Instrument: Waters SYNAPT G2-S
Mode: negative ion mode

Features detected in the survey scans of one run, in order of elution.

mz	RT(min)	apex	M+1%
201.859	10.17	4.4e2	-
407.187	10.18	1.7e3	-
134.895	10.18	1.6e3	-
353.141	10.18	1.3e3	-
367.176	10.18	5.1e2	-
128.928	10.18	3.8e2	-
280.973	10.18	3.2e2	-
144.923	10.20	1.1e3	-
423.324	10.20	5.5e2	-
495.309	10.20	4.3e2	-
244.975	10.22	4.2e2	-
238.835	10.23	5.8e2	-
200.858	10.25	1.4e3	-
200.498	10.28	4.5e2	-
222.840	10.31	4.1e2	-
200.994	10.31	3.2e2	-
862.587	10.33	2.3e3	58
826.545	10.33	5.4e2	-
909.504	10.33	5.0e2	-
802.562	10.33	3.9e2	-
988.514	10.33	3.3e2	-
483.268	10.35	7.7e2	-
669.450	10.35	7.4e2	58
937.506	10.35	3.8e2	-
395.187	10.37	5.9e2	36
331.190	10.38	2.8e3	26
920.535	10.40	5.1e2	-
936.497	10.43	5.9e2	-
438.952	10.43	4.7e2	-
268.146	10.43	3.9e2	-
283.137	10.43	3.7e2	-
173.997	10.43	3.1e2	-
776.552	10.46	1.9e3	49
904.558	10.46	1.0e3	50
936.487	10.46	5.2e2	63
921.544	10.46	3.6e2	-
936.508	10.46	3.3e2	-
333.133	10.48	1.5e3	12
908.501	10.48	6.6e2	-
118.925	10.48	4.4e2	-
349.002	10.48	4.2e2	-
405.066	10.48	3.5e2	-
421.035	10.48	3.1e2	-
365.070	10.50	8.6e2	-
405.062	10.50	6.5e2	25
350.124	10.50	3.6e2	-
349.109	10.50	3.2e2	-
530.065	10.55	5.6e2	-
307.156	10.55	4.7e2	-
433.059	10.55	3.9e2	-
839.586	10.55	3.2e2	-
437.220	10.57	3.2e2	-
839.579	10.58	4.5e2	-
921.535	10.58	4.4e2	-
218.985	10.60	3.4e2	-
905.567	10.62	5.0e2	-
369.297	10.62	4.8e2	-
453.389	10.65	4.5e2	-
551.043	10.65	3.8e2	-
283.263	10.66	2.2e3	20
381.193	10.68	3.6e3	17
411.181	10.68	1.1e3	32
862.591	10.68	9.0e2	-
339.196	10.68	3.1e2	-
409.308	10.70	3.6e3	25
409.202	10.70	1.5e3	38
862.576	10.75	3.9e2	-
411.216	10.75	3.1e2	-
377.160	10.77	7.3e2	26
365.138	10.77	4.1e2	-
299.158	10.77	3.9e2	-
320.036	10.77	3.4e2	-
333.006	10.78	3.3e2	-
328.125	10.78	3.2e2	-
394.150	10.78	3.2e2	-
409.098	10.80	3.2e2	40
397.075	10.80	3.1e2	-
279.162	10.83	5.3e3	14
347.148	10.83	3.1e2	-
483.272	10.85	3.2e2	43
186.930	10.86	3.2e2	-
383.314	10.88	4.6e2	-
200.987	10.90	6.1e2	-
100.933	10.91	1.1e3	-
280.974	10.91	3.3e2	-
397.204	10.95	4.1e2	-
321.172	10.97	9.9e2	-
421.185	10.98	6.7e2	-
467.280	11.03	1.5e3	29
489.209	11.10	7.1e2	-
280.971	11.10	4.6e2	-
521.149	11.13	3.3e2	46
411.090	11.15	4.7e2	-
399.220	11.15	3.6e2	-
323.188	11.17	1.9e3	22
393.103	11.17	3.9e2	-
395.128	11.17	3.4e2	-
118.924	11.19	3.5e2	-
441.250	11.21	3.0e3	16
379.154	11.21	1.5e3	-
361.165	11.21	1.5e3	24
377.139	11.21	3.4e2	-
183.012	11.23	3.6e2	-
411.093	11.25	3.7e2	-
485.275	11.26	1.6e3	33
573.327	11.26	5.1e2	-
529.300	11.28	1.0e3	27
353.031	11.28	3.3e2	-
617.353	11.28	3.3e2	-
187.096	11.30	4.3e2	-
118.925	11.35	4.4e2	-
204.981	11.35	4.2e2	-
367.214	11.39	1.1e3	28
776.490	11.41	7.8e2	-
667.510	11.41	3.9e2	-
433.233	11.43	3.4e2	-
888.614	11.43	3.2e2	-
271.063	11.45	3.6e2	-
173.998	11.45	3.3e2	-
397.330	11.48	1.2e3	-
353.198	11.48	8.4e2	-
497.253	11.48	5.5e2	28
571.280	11.48	3.6e2	36
294.183	11.50	4.5e2	-
411.240	11.53	7.3e2	35
405.192	11.53	4.7e2	-
308.194	11.56	3.7e2	-
411.218	11.59	2.1e3	-
307.194	11.61	1.7e3	15
118.925	11.61	3.6e2	-
312.169	11.61	3.6e2	-
327.179	11.65	8.9e2	19
455.265	11.65	4.0e2	-
326.186	11.66	3.0e3	17
257.048	11.66	3.8e2	-
383.140	11.68	3.2e2	-
837.582	11.71	3.8e2	-
393.170	11.76	1.0e3	-
168.989	11.76	4.7e2	-
218.995	11.76	3.7e2	-
255.232	11.76	3.3e2	-
409.142	11.76	3.1e2	-
118.925	11.79	3.7e2	-
257.051	11.79	3.2e2	-
836.560	11.81	3.7e2	-
381.229	11.83	3.6e3	22
411.344	11.83	3.5e2	-
362.235	11.85	4.8e2	-
340.198	11.86	3.3e2	-
327.125	11.88	7.6e2	-
357.158	11.88	3.8e2	-
174.001	11.90	3.3e2	-
349.205	11.93	5.1e2	-
481.295	11.94	9.5e2	33
213.974	11.96	3.9e2	-
279.163	11.98	4.3e2	-
426.257	11.98	3.1e2	-
349.204	11.99	4.9e2	-
269.046	11.99	3.4e2	-
425.255	12.03	1.8e3	15
351.219	12.03	7.3e2	-
321.209	12.06	2.9e3	-
348.999	12.06	3.2e2	-
200.994	12.11	5.2e2	33
322.212	12.13	5.5e2	-
812.572	12.13	3.2e2	-
469.280	12.16	7.5e2	26
439.955	12.16	4.9e2	-
440.953	12.16	4.5e2	-
335.224	12.18	5.2e2	-
296.946	12.21	3.5e2	-
312.171	12.23	3.8e2	-
551.040	12.23	3.1e2	-
382.174	12.25	3.6e2	-
339.198	12.29	4.9e3	26
395.244	12.34	4.4e2	-
271.060	12.36	3.3e2	-
481.294	12.41	4.7e2	-
174.001	12.41	3.2e2	-
283.263	12.41	3.2e2	-
178.050	12.43	5.7e2	-
640.619	12.43	3.4e2	-
299.094	12.45	3.6e2	-
310.176	12.49	3.1e2	-
391.222	12.51	1.1e3	31
135.971	12.51	7.9e2	-
407.185	12.51	4.0e2	-
454.949	12.53	6.1e2	-
244.975	12.53	4.2e2	-
160.018	12.54	3.9e2	-
365.234	12.56	8.7e2	-
439.270	12.56	3.2e2	-
121.029	12.58	6.0e2	-
424.976	12.58	3.3e2	-
333.006	12.59	4.3e2	-
337.030	12.59	3.5e2	-
353.026	12.61	3.1e2	-
233.972	12.61	3.1e2	-
417.237	12.66	3.8e2	-
454.970	12.66	3.6e2	-
425.361	12.69	9.1e2	-
525.282	12.69	6.4e2	-
357.157	12.69	3.6e2	-
335.021	12.69	3.4e2	-
507.267	12.71	3.2e2	-
271.062	12.78	3.7e2	-
208.992	12.78	3.2e2	-
102.957	12.79	4.6e2	-
354.143	12.79	4.3e2	-
369.171	12.81	5.3e2	-
118.925	12.86	3.9e2	-
320.034	12.87	5.5e2	-
439.249	12.91	1.1e3	23
695.541	12.94	3.7e2	-
409.262	12.96	4.3e2	-
266.152	12.98	3.4e2	-
209.080	12.98	3.2e2	-
367.159	12.99	3.3e2	36
193.086	13.04	4.7e2	-
367.156	13.07	3.3e2	-
529.065	13.11	5.1e2	-
157.012	13.11	3.7e2	-
332.920	13.14	3.5e2	-
187.098	13.16	4.1e2	-
129.976	13.18	5.4e2	-
336.027	13.21	3.7e2	-
271.062	13.22	4.7e2	-
377.243	13.22	4.3e2	-
465.298	13.22	3.7e2	-
439.374	13.24	4.6e2	-
279.163	13.24	3.7e2	-
200.986	13.26	1.3e3	-
135.971	13.26	7.7e2	-
353.198	13.26	5.4e2	23
305.947	13.26	4.6e2	-
507.268	13.26	4.0e2	-
224.002	13.27	1.8e3	-
289.973	13.27	1.3e3	-
144.045	13.27	5.4e2	-
270.931	13.27	5.3e2	-
865.488	13.27	5.1e2	-
146.966	13.27	4.7e2	-
296.946	13.27	4.6e2	-
160.018	13.29	5.0e3	11
205.978	13.29	4.6e3	-
470.943	13.29	4.4e3	18
258.991	13.29	4.2e3	-
336.029	13.29	3.8e3	-
383.077	13.29	3.5e3	-
232.976	13.29	3.4e3	-
215.001	13.29	3.3e3	-
349.001	13.29	3.3e3	-
268.037	13.29	2.9e3	-
199.007	13.29	2.9e3	-
166.000	13.29	2.6e3	-
269.044	13.29	2.3e3	-
377.068	13.29	2.3e3	-
416.992	13.29	2.2e3	-
351.052	13.29	2.1e3	-
418.025	13.29	2.1e3	-
335.021	13.29	1.9e3	-
333.006	13.29	1.8e3	-
485.015	13.29	1.7e3	-
351.016	13.29	1.6e3	-
121.029	13.29	1.6e3	9
280.973	13.29	1.5e3	-
529.061	13.29	1.4e3	16
176.013	13.29	1.4e3	-
466.911	13.29	1.4e3	-
214.982	13.29	1.3e3	-
452.990	13.29	1.2e3	-
252.042	13.29	1.2e3	-
254.957	13.29	1.2e3	-
479.005	13.29	1.1e3	-
230.996	13.29	1.1e3	-
450.939	13.29	9.9e2	-
144.923	13.29	8.5e2	-
343.024	13.29	8.3e2	-
218.996	13.29	8.3e2	-
253.049	13.29	7.8e2	-
149.993	13.29	6.6e2	-
168.989	13.29	5.6e2	-
218.013	13.29	5.4e2	-
541.025	13.29	5.0e2	-
204.981	13.29	4.6e2	-
306.917	13.29	4.5e2	-
112.986	13.31	5.7e3	-
264.934	13.31	1.2e3	-
500.839	13.31	5.9e2	-
571.284	13.33	6.0e2	42
192.929	13.34	2.5e3	-
434.869	13.36	2.2e3	-
146.961	13.36	2.1e3	-
319.888	13.36	1.4e3	-
178.949	13.36	5.9e2	-
189.932	13.36	4.5e2	-
310.869	13.36	4.3e2	-
154.897	13.36	3.8e2	-
500.221	13.39	5.6e2	56
956.444	13.41	4.8e2	-
200.881	13.42	3.7e2	-
116.929	13.44	1.0e3	-
232.975	13.44	7.9e2	-
529.061	13.44	7.8e2	-
164.927	13.44	5.4e2	-
258.991	13.46	7.6e2	-
438.952	13.46	3.3e2	-
955.444	13.47	6.6e2	-
200.985	13.47	6.3e2	-
121.029	13.47	3.4e2	-
321.041	13.49	1.2e3	-
320.035	13.49	7.8e2	-
173.997	13.49	6.7e2	-
160.017	13.49	5.0e2	-
208.991	13.49	3.9e2	-
207.994	13.51	2.0e3	21
200.994	13.51	1.2e3	19
422.979	13.51	1.2e3	-
160.842	13.51	6.5e2	-
162.839	13.51	6.4e2	-
213.975	13.51	6.3e2	27
215.991	13.51	6.1e2	-
231.014	13.51	6.1e2	-
310.858	13.51	5.9e2	-
186.856	13.51	5.9e2	-
126.881	13.51	5.2e2	-
136.909	13.51	4.7e2	-
184.877	13.51	4.5e2	-
205.978	13.51	4.4e2	-
337.037	13.51	4.2e2	-
336.029	13.51	3.6e2	-
215.001	13.53	5.1e2	-
324.862	13.53	4.2e2	-
170.870	13.53	3.9e2	-
172.868	13.53	3.4e2	-
188.853	13.53	3.1e2	-
180.899	13.54	1.2e3	-
326.828	13.54	5.5e2	-
482.781	13.54	4.8e2	-
187.941	13.54	3.7e2	-
294.829	13.54	3.5e2	-
182.896	13.54	3.5e2	-
134.865	13.54	3.4e2	-
408.822	13.54	3.3e2	-
228.009	13.54	3.2e2	-
336.857	13.57	3.4e3	12
320.885	13.57	2.8e3	9
194.905	13.57	1.9e3	-
102.948	13.57	1.8e3	-
340.834	13.57	1.5e3	-
298.824	13.57	9.7e2	-
554.715	13.57	5.8e2	-
308.860	13.57	5.8e2	-
335.860	13.57	5.5e2	-
282.851	13.57	5.5e2	-
476.770	13.57	5.2e2	-
340.853	13.57	4.4e2	-
188.933	13.57	4.0e2	-
538.742	13.57	3.8e2	-
292.868	13.57	3.6e2	-
146.938	13.59	3.7e3	5
342.813	13.59	1.9e3	8
411.975	13.59	1.7e3	23
262.857	13.59	9.1e2	-
466.813	13.59	8.1e2	-
240.910	13.59	7.4e2	-
408.784	13.59	5.4e2	-
154.893	13.59	5.2e2	-
180.973	13.59	4.7e2	-
482.787	13.59	4.5e2	-
218.868	13.59	3.9e2	-
334.862	13.59	3.7e2	-
486.759	13.59	3.5e2	-
346.790	13.59	3.3e2	-
276.896	13.61	6.2e2	-
166.910	13.61	4.3e2	-
410.799	13.61	3.7e2	-
152.895	13.62	3.0e3	-
150.915	13.62	1.1e3	-
264.871	13.62	7.7e2	-
326.841	13.62	7.6e2	-
303.861	13.62	6.1e2	-
144.943	13.62	3.8e2	-
348.768	13.62	3.6e2	-
258.914	13.62	3.2e2	-
196.884	13.64	2.2e3	12
307.854	13.64	8.5e2	-
453.784	13.64	3.1e2	-
263.865	13.68	5.2e2	-
151.923	13.71	3.2e2	-
145.931	13.73	1.5e3	-
217.861	13.73	3.3e2	-
226.915	13.76	4.4e2	-
154.895	13.76	4.4e2	-
195.913	13.76	3.8e2	-
239.902	13.77	7.6e2	-
101.941	13.77	5.6e2	-
416.758	13.77	3.5e2	-
310.868	13.77	3.3e2	-
195.910	13.79	3.7e2	-
